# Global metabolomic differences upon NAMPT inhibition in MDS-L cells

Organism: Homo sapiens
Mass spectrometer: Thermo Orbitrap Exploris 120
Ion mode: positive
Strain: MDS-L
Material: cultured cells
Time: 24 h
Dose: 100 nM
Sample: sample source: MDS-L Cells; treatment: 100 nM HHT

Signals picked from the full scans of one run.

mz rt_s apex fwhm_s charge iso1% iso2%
282.910 236 5.0e6 8 - - -
283.910 236 6.1e5 7 - - -
156.991 237 1.1e6 10 - - -
68.993 237 2.1e6 3 - - -
241.884 237 1.6e6 8 - - -
112.528 238 1.7e6 11 - - -
172.956 238 1.4e6 13 1 7 33
259.894 238 8.2e5 8 - - -
115.964 238 1.2e6 4 - - -
68.993 239 2.5e6 1 - - -
110.521 239 2.3e6 22 - - -
114.967 239 5.9e5 8 - - -
149.988 240 6.4e5 4 - - -
110.519 240 1.7e6 22 - - -
155.994 240 1.0e6 24 - - -
87.004 240 1.0e6 6 - - -
109.524 240 6.8e5 8 - - -
68.993 240 2.5e6 4 - - -
111.522 240 1.3e6 8 - - -
99.512 240 5.6e6 4 - - -
118.528 241 4.5e6 28 - - -
131.534 241 9.6e5 4 - - -
105.520 241 7.3e5 9 - - -
89.507 241 6.7e7 29 - - -
99.014 241 7.1e6 12 - - -
99.012 242 2.2e6 13 - - -
184.986 242 1.7e6 5 - - -
90.007 242 1.3e6 16 - - -
90.005 242 6.4e5 15 - - -
172.006 242 5.9e5 19 - - -
98.512 242 9.8e7 31 - - -
113.964 242 2.6e7 24 - - -
131.974 242 4.6e6 24 1 3 -
111.968 242 1.6e6 15 - - -
90.507 242 1.5e6 3 - - -
234.957 242 5.1e5 25 - - -
88.509 242 3.7e6 24 - - -
115.964 242 9.9e5 19 - - -
328.916 243 1.1e6 15 - - -
99.512 243 4.8e6 6 - - -
90.507 243 1.5e6 12 - - -
142.962 243 5.0e5 15 - - -
97.515 244 5.9e6 26 - - -
90.009 244 4.1e6 22 - - -
68.993 244 2.6e6 5 - - -
99.011 244 1.1e6 10 - - -
77.999 244 3.1e6 24 - - -
130.533 244 1.2e6 5 - - -
139.963 244 8.7e5 16 - - -
159.969 245 4.3e6 23 - - -
287.889 245 2.0e6 16 1 4 6
105.520 245 7.6e5 3 - - -
114.964 245 6.7e5 16 - - -
107.020 245 6.8e5 15 - - -
112.528 246 2.3e6 20 - - -
184.986 246 1.4e6 4 - - -
186.981 246 5.7e5 10 - - -
305.900 246 5.5e5 15 - - -
105.520 248 7.9e5 4 - - -
99.014 248 5.8e6 5 - - -
156.991 250 7.0e5 2 1 7 -
184.986 250 1.1e6 4 - - -
105.520 250 6.4e5 2 - - -
137.988 250 5.4e5 18 - - -
99.512 250 4.6e6 5 - - -
276.897 250 5.3e5 19 - - -
147.970 250 5.2e5 5 - - -
81.521 251 1.0e6 2 - - -
304.892 251 5.3e5 16 - - -
68.993 251 2.0e6 4 - - -
171.993 251 1.9e6 24 1 5 -
199.988 253 1.5e6 20 - - -
81.521 253 1.0e6 4 - - -
184.986 254 9.0e5 5 - - -
99.513 254 3.6e6 1 - - -
68.993 254 1.6e6 6 - - -
99.011 255 6.2e5 2 - - -
99.513 255 3.5e6 2 - - -
81.521 256 1.0e6 4 - - -
99.014 256 4.4e6 3 - - -
90.507 257 9.8e5 5 - - -
99.513 258 3.6e6 1 - - -
184.986 258 8.6e5 5 - - -
99.014 259 3.4e6 1 - - -
90.507 261 8.2e5 7 - - -
68.993 262 8.0e5 8 - - -
99.014 264 2.3e6 3 - - -
114.972 280 5.8e5 40 - - -
